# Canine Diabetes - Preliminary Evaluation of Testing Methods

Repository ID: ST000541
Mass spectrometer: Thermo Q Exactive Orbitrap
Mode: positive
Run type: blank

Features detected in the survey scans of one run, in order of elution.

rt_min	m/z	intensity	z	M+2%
15.26	91.0084	3.4e5	-	-
15.26	111.1425	7.2e4	-	-
15.26	140.0817	6.9e4	-	-
15.27	81.5204	2.8e5	-	-
15.27	81.0447	1.6e5	-	-
15.28	356.3513	2.5e5	1	-
15.28	338.3406	1.6e5	-	-
15.28	128.1181	1.1e5	-	-
15.28	112.0503	1.1e5	-	-
15.29	74.0600	3.6e5	-	-
15.30	113.0705	1.8e5	-	-
15.30	103.0864	1.6e5	-	-
15.30	126.1025	8.4e4	-	-
15.31	81.5204	2.7e5	-	-
15.31	114.5181	7.8e4	-	-
15.31	111.9870	9.9e4	-	-
15.31	83.0406	6.5e4	-	-
15.31	766.5752	2.4e5	-	-
15.31	70.9910	1.9e5	-	-
15.31	92.0063	1.2e5	-	-
15.33	406.7478	8.4e4	-	-
15.33	91.0083	3.0e5	-	-
15.33	394.3517	1.3e5	-	-
15.33	409.2467	7.2e4	-	-
15.33	89.0081	4.3e5	-	-
15.33	399.3073	6.5e4	-	-
15.34	733.5554	1.1e5	-	-
15.34	93.5030	1.0e5	-	-
15.34	91.0084	3.4e5	-	-
15.34	85.0760	2.7e5	-	-
15.34	88.5088	7.1e4	-	-
15.35	92.0060	1.1e5	-	-
15.35	84.0576	1.0e5	-	-
15.35	110.8972	9.2e4	-	-
15.36	111.1419	9.2e4	-	-
15.37	84.0575	1.0e5	-	-
15.37	356.3513	2.1e5	-	-
15.37	114.5180	9.3e4	-	-
15.37	89.0081	4.0e5	-	-
15.38	70.9910	1.7e5	-	-
15.38	85.0760	3.6e5	-	-
15.39	734.5649	6.7e4	-	-
15.39	114.5180	8.4e4	-	-
15.40	89.0081	4.2e5	-	-
15.40	91.0083	3.2e5	-	-
15.40	92.5032	2.8e5	-	-
15.40	111.9865	1.0e5	-	-
15.40	89.5072	4.6e5	-	-
15.40	84.0576	9.7e4	-	-
15.41	92.0063	1.2e5	-	-
15.41	350.3254	1.4e5	-	-
15.42	85.0760	3.8e5	-	-
15.42	81.5204	2.6e5	-	-
15.42	84.0575	9.9e4	-	-
15.43	89.0080	4.4e5	-	-
15.43	355.2813	9.4e4	-	-
15.43	91.0083	3.3e5	-	-
15.43	109.0225	3.5e5	-	-
15.43	102.0549	7.1e4	-	-
15.44	85.0760	3.3e5	-	-
15.44	113.0705	1.8e5	-	-
15.44	84.0575	1.3e5	-	-
15.44	445.7630	8.1e4	-	-
15.44	70.9910	1.6e5	-	-
15.44	111.0539	1.2e5	-	-
15.47	91.0083	3.3e5	-	-
15.47	196.4936	6.8e4	-	-
15.47	113.0705	4.6e5	-	-
15.47	126.1025	2.0e5	-	-
15.47	103.0864	1.7e5	-	-
15.47	140.0816	1.5e5	-	-
15.47	112.0865	1.1e5	-	-
15.47	163.0975	8.0e4	-	-
15.47	123.0797	7.3e4	-	-
15.47	92.0042	7.1e4	-	-
15.47	279.1584	1.7e5	1	-
15.47	149.0228	1.4e5	-	-
15.47	429.2605	1.1e5	1	-
15.48	407.2782	1.1e5	1	-
15.48	84.0575	1.0e5	-	-
15.48	70.9909	1.7e5	-	-
15.49	130.0347	6.9e4	-	-
15.49	92.5031	3.2e5	-	-
15.49	109.0224	3.8e5	-	-
15.50	89.0081	4.6e5	-	-
15.50	111.0508	2.8e5	-	-
15.50	81.5204	2.5e5	-	-
15.50	99.0135	6.9e4	-	-
15.51	84.0575	1.1e5	-	-
15.51	111.9858	1.1e5	-	-
15.52	113.0705	2.1e5	-	-
15.52	103.0864	1.6e5	-	-
15.52	128.1180	1.3e5	-	-
15.52	126.1026	1.0e5	-	-
15.52	128.0817	7.5e4	-	-
15.52	112.0865	7.5e4	-	-
15.52	70.9910	2.0e5	-	-
15.53	91.0083	3.4e5	-	-
15.53	125.5294	7.1e4	-	-
15.54	102.0658	9.9e4	-	-
15.54	114.5180	7.1e4	-	-
15.54	823.6012	6.6e4	-	-
15.55	84.0576	1.0e5	-	-
15.55	92.0064	1.1e5	-	-
15.56	91.0084	3.6e5	-	-
15.56	111.1426	1.0e5	-	-
15.57	103.0864	1.8e5	-	-
15.57	128.1180	1.3e5	-	-
15.57	112.0865	7.7e4	-	-
15.58	113.0705	2.9e5	-	-
15.58	110.0230	2.5e5	-	-
15.58	140.0817	1.4e5	-	-
15.58	126.1025	9.7e4	-	-
15.59	110.9888	2.9e5	-	-
15.59	81.5204	2.8e5	-	-
15.59	111.9863	1.1e5	-	-
15.59	93.5030	1.1e5	-	-
15.59	311.2935	9.4e4	-	-
15.59	153.1134	7.1e4	-	-
15.59	83.0403	6.7e4	-	-
15.59	84.0576	1.0e5	-	-
15.60	433.7604	2.5e5	-	-
15.60	112.0489	1.1e5	-	-
15.61	89.0081	4.2e5	-	-
15.61	110.8990	7.1e4	-	-
15.61	336.2772	8.0e4	-	-
15.61	121.0151	7.6e4	-	-
15.62	78.9987	1.0e5	-	-
15.62	81.5204	2.5e5	-	-
15.62	258.9110	7.8e4	-	-
15.63	114.5179	8.4e4	-	-
15.63	70.9910	2.0e5	-	-
15.63	111.9860	1.0e5	-	-
15.64	89.0081	4.6e5	-	-
15.64	92.0062	1.0e5	-	-
15.64	84.0576	9.5e4	-	-
15.64	429.3717	1.4e5	-	-
15.65	87.0916	1.1e5	-	-
15.65	74.0600	3.7e5	-	-
15.65	94.0400	6.5e4	-	-
15.65	110.0230	2.1e5	-	-
15.66	113.0705	4.0e5	-	-
15.66	103.0864	2.5e5	-	-
15.66	128.1180	2.1e5	-	-
15.66	126.1025	2.0e5	-	-
15.66	140.0816	1.7e5	-	-
15.66	128.0818	1.1e5	-	-
15.66	112.0865	1.1e5	-	-
15.66	123.0795	1.0e5	-	-
15.66	163.0975	9.3e4	-	-
15.66	153.1133	9.2e4	-	-
15.66	110.9889	2.7e5	-	-
15.66	111.0538	1.4e5	-	-
15.66	521.1364	8.1e4	1	-
15.66	770.5915	7.2e4	-	-
15.66	371.1000	3.3e5	1	21
15.66	223.0626	1.0e5	-	-
15.66	537.1481	8.4e4	-	-
15.66	83.0404	6.6e4	-	-
15.67	92.0064	1.1e5	-	-
15.67	519.1379	2.3e5	1	-
15.67	559.1302	2.0e5	1	35
15.67	434.7615	1.1e5	2	-
15.67	190.0710	9.0e4	-	-
15.68	111.0505	2.9e5	-	-
15.68	89.0080	3.8e5	-	-
15.68	70.9910	1.8e5	-	-
15.68	689.5577	1.2e5	1	-
15.68	194.1172	7.5e4	-	-
15.68	84.0575	8.4e4	-	-
15.69	110.8975	7.5e4	-	-
15.70	89.0080	4.0e5	-	-
15.70	91.0084	3.6e5	-	-
15.70	87.0916	1.1e5	-	-
15.71	110.9892	2.8e5	-	-
15.71	70.9910	1.9e5	-	-
15.71	160.9825	1.5e5	-	-
15.71	111.9855	1.1e5	-	-
15.72	113.0705	2.0e5	-	-
15.72	81.5203	2.0e5	-	-
15.72	371.3572	1.6e5	-	-
15.72	92.0064	1.1e5	-	-
15.73	256.9151	1.8e5	-	-
15.73	389.2675	1.1e5	1	-
15.73	436.2302	2.1e5	-	-
15.73	92.5031	3.0e5	-	-
15.73	452.2391	2.5e5	-	-
15.73	235.2049	9.5e4	-	-
15.74	442.4069	1.1e5	-	-
15.74	110.9891	2.6e5	-	-
15.74	84.0575	9.8e4	-	-
15.74	206.1397	6.9e4	-	-
15.74	111.9865	1.0e5	-	-
15.74	114.5179	6.8e4	-	-
15.75	103.0864	1.5e5	-	-
15.75	140.0816	1.3e5	-	-
15.75	112.0865	9.6e4	-	-
15.75	163.0975	7.6e4	-	-
15.75	153.1133	7.0e4	-	-
15.75	110.8971	8.8e4	-	-
15.75	453.2420	7.3e4	-	-
15.75	89.0081	4.4e5	-	-
15.75	81.5203	2.3e5	-	-
15.75	110.0231	2.3e5	-	-
15.76	89.5065	4.7e5	-	-
15.76	111.0507	2.7e5	-	-
15.76	112.0490	1.1e5	-	-
15.76	111.1421	8.5e4	-	-
15.76	84.0576	9.6e4	-	-
15.77	91.0083	3.2e5	-	-
15.77	113.0705	2.7e5	-	-
15.77	112.0865	8.5e4	-	-
15.77	128.0819	7.7e4	-	-
15.77	81.5204	2.2e5	-	-
15.77	270.2783	2.2e5	1	-
15.78	110.9892	2.7e5	-	-
15.78	111.9863	9.9e4	-	-
15.78	92.0063	1.4e5	-	-
15.78	111.0545	1.0e5	-	-
15.78	101.0597	7.1e4	-	-
15.79	111.0505	2.7e5	-	-
15.79	142.9911	1.2e5	-	-
15.79	217.9791	7.0e4	-	-
15.80	367.1879	1.4e5	1	-
15.80	84.0575	1.0e5	-	-
15.80	87.0916	9.0e4	-	-
15.80	118.0279	2.6e5	-	-
15.80	149.0228	9.2e4	-	-
15.81	422.2890	3.4e5	1	-
15.81	427.2434	2.6e5	1	-
15.81	140.0679	1.2e5	-	-
15.81	109.1013	7.0e4	-	-
15.81	127.1115	3.9e5	-	-
15.81	405.2624	2.3e5	1	-
15.82	110.9893	2.8e5	-	-
15.82	91.0084	3.6e5	-	-
15.82	813.6105	1.8e5	1	-
15.82	111.9864	1.1e5	-	-
15.83	92.5031	2.7e5	-	-
15.83	92.0040	7.1e4	-	-
15.83	409.2471	7.2e4	-	-
15.84	91.0054	1.5e5	-	-
15.84	83.0802	6.5e4	-	-
15.85	70.9910	1.9e5	-	-
15.85	112.0488	1.2e5	-	-
15.85	142.5259	7.6e4	-	-
15.85	131.5725	7.0e4	-	-
15.85	89.0081	4.1e5	-	-
15.86	422.7579	6.8e4	-	-
15.86	140.0816	1.2e5	-	-
15.86	112.0865	1.1e5	-	-
15.86	142.0973	7.2e4	-	-
15.86	131.4931	6.8e4	-	-
15.86	115.0863	6.6e4	-	-
15.86	832.5820	5.1e5	-	-
15.86	85.0759	4.9e5	-	-
15.87	110.9890	2.9e5	-	-
15.87	114.5181	9.9e4	-	-
15.87	151.0973	7.0e4	-	-
15.87	92.5031	3.3e5	-	-
15.88	103.0864	1.6e5	-	-
15.89	109.0760	2.3e5	-	-
15.89	149.0819	7.9e4	-	-
15.89	70.9909	1.4e5	-	-
15.89	121.0508	7.5e4	-	-
15.89	84.0574	9.7e4	-	-
15.89	133.0756	9.1e4	-	-
15.90	286.9057	8.4e4	-	-
15.90	91.0082	3.5e5	-	-
15.90	821.5835	9.9e4	-	-
15.90	153.1132	8.5e4	-	-
15.91	113.0705	3.4e5	-	-
15.91	103.0864	2.7e5	-	-
15.91	128.1180	2.3e5	-	-
15.91	70.9909	1.9e5	-	-
15.91	126.1026	1.8e5	-	-
15.91	87.0916	1.5e5	-	-
15.91	140.0816	1.4e5	-	-
15.91	128.0817	1.1e5	-	-
15.91	123.0796	8.4e4	-	-
15.91	96.0554	6.5e4	-	-
15.91	114.5181	7.4e4	-	-
15.91	92.5031	3.2e5	-	-
15.91	81.5203	2.2e5	-	-
15.91	860.6138	1.1e5	-	-
15.92	91.0084	3.5e5	-	-
15.92	84.0575	1.1e5	-	-
15.92	101.0114	6.6e4	-	-
15.93	325.9366	8.5e4	-	-
15.93	140.0817	1.6e5	-	-
15.93	135.0661	9.8e4	-	-
15.93	111.0499	2.5e5	-	-
15.93	81.5203	2.0e5	-	-
15.94	89.0080	4.2e5	-	-
15.94	111.1423	7.5e4	-	-
15.94	113.0705	3.9e5	-	-
15.94	112.0865	1.0e5	-	-
15.94	163.0975	8.5e4	-	-
15.95	84.0575	1.2e5	-	-
15.95	112.0476	9.5e4	-	-
15.95	70.9910	2.0e5	-	-
15.95	92.0064	1.2e5	-	-
15.95	93.5030	1.1e5	-	-
15.95	110.0231	2.5e5	-	-
15.96	823.6014	6.7e4	-	-
15.96	78.9987	9.3e4	-	-
15.96	120.5271	6.8e4	-	-
15.97	84.0575	1.4e5	-	-
15.97	425.7652	1.2e5	-	-
15.98	256.2991	1.0e5	1	-
15.98	83.0402	7.0e4	-	-
15.98	125.5294	6.6e4	-	-
15.98	103.0864	1.9e5	-	-
15.98	128.1180	1.8e5	-	-
15.98	70.9909	1.7e5	-	-
15.98	126.1025	1.6e5	-	-
15.98	140.0817	1.2e5	-	-
15.98	111.9862	1.1e5	-	-
15.98	207.0172	1.0e5	-	-
16.00	92.5031	2.8e5	-	-
16.00	113.0705	3.9e5	-	-
16.00	140.0816	1.4e5	-	-
16.00	87.0552	1.3e5	-	-
16.00	128.0817	1.1e5	-	-
16.00	431.7479	1.1e5	-	-
16.00	87.0916	9.7e4	-	-
16.00	123.0796	9.2e4	-	-
16.00	112.0865	8.9e4	-	-
16.00	114.5182	8.9e4	-	-
16.00	115.0501	6.6e4	-	-
16.01	426.2670	6.5e4	-	-
16.01	91.0082	3.6e5	-	-
16.01	92.5030	2.6e5	-	-
16.01	128.1180	1.6e5	-	-
16.02	89.0080	4.1e5	-	-
16.02	337.2337	1.1e5	1	-
16.02	84.0575	1.2e5	-	-
16.03	315.2520	4.6e5	1	-
16.03	81.5204	2.3e5	-	-
16.03	94.0450	1.0e5	-	-
16.03	332.2787	1.0e5	-	-
16.03	419.2566	6.8e4	-	-
16.03	111.0513	2.8e5	-	-
16.03	131.5734	6.9e4	-	-
16.04	89.0080	3.6e5	-	-
16.04	406.7478	8.4e4	-	-
16.04	426.7615	7.5e4	2	-
16.04	111.9846	7.8e4	-	-
16.05	113.0705	1.3e5	-	-
16.05	833.5856	2.8e5	-	-
16.05	70.9910	1.8e5	-	-
16.05	93.5030	8.3e4	-	-
16.05	422.7568	8.1e4	-	-
16.06	331.2832	1.4e5	-	-
16.07	235.1314	1.1e5	2	-
16.07	81.5203	2.1e5	-	-
16.07	84.0574	1.1e5	-	-
16.07	91.0083	3.5e5	-	-
16.07	255.6447	2.2e5	-	-
16.07	256.6425	9.9e4	-	-
16.07	114.5180	9.8e4	-	-
16.08	113.0705	4.5e5	-	-
16.08	92.5031	2.9e5	-	-
16.08	103.0864	2.3e5	-	-
16.08	126.1024	2.3e5	-	-
16.08	140.0816	2.2e5	-	-
16.08	163.0975	1.1e5	-	-
16.08	130.5332	8.8e4	-	-
16.08	115.0863	8.2e4	-	-
16.08	123.0797	8.0e4	-	-
16.08	142.0974	7.2e4	-	-
16.08	86.0599	7.0e4	-	-
16.08	83.0804	7.2e4	-	-
16.09	84.0575	1.1e5	-	-
16.09	282.2782	1.9e5	1	-
16.09	389.2674	1.1e5	1	-
16.09	770.5899	8.0e4	-	-
16.10	81.5204	2.0e5	-	-
16.10	92.0037	6.8e4	-	-
16.10	70.9909	1.7e5	-	-
16.11	111.1426	1.0e5	-	-
16.11	89.5065	4.8e5	-	-
16.11	112.0865	1.0e5	-	-
16.11	153.1132	8.9e4	-	-
16.11	151.0973	7.8e4	-	-
16.11	128.1180	2.1e5	-	-
16.11	140.0815	1.5e5	-	-
16.11	126.1024	1.5e5	-	-
16.11	128.0817	8.2e4	-	-
16.11	131.0223	7.6e4	-	-
16.12	84.0575	1.1e5	-	-
16.12	426.7614	7.0e4	-	-
16.12	89.5065	4.3e5	-	-
16.13	103.0864	1.9e5	-	-
16.13	113.0705	3.4e5	-	-
16.13	99.0552	3.4e5	-	-
16.13	70.9909	1.8e5	-	-
16.13	87.0553	1.2e5	-	-
16.13	427.2442	7.9e4	1	-
16.13	91.0083	3.2e5	-	-
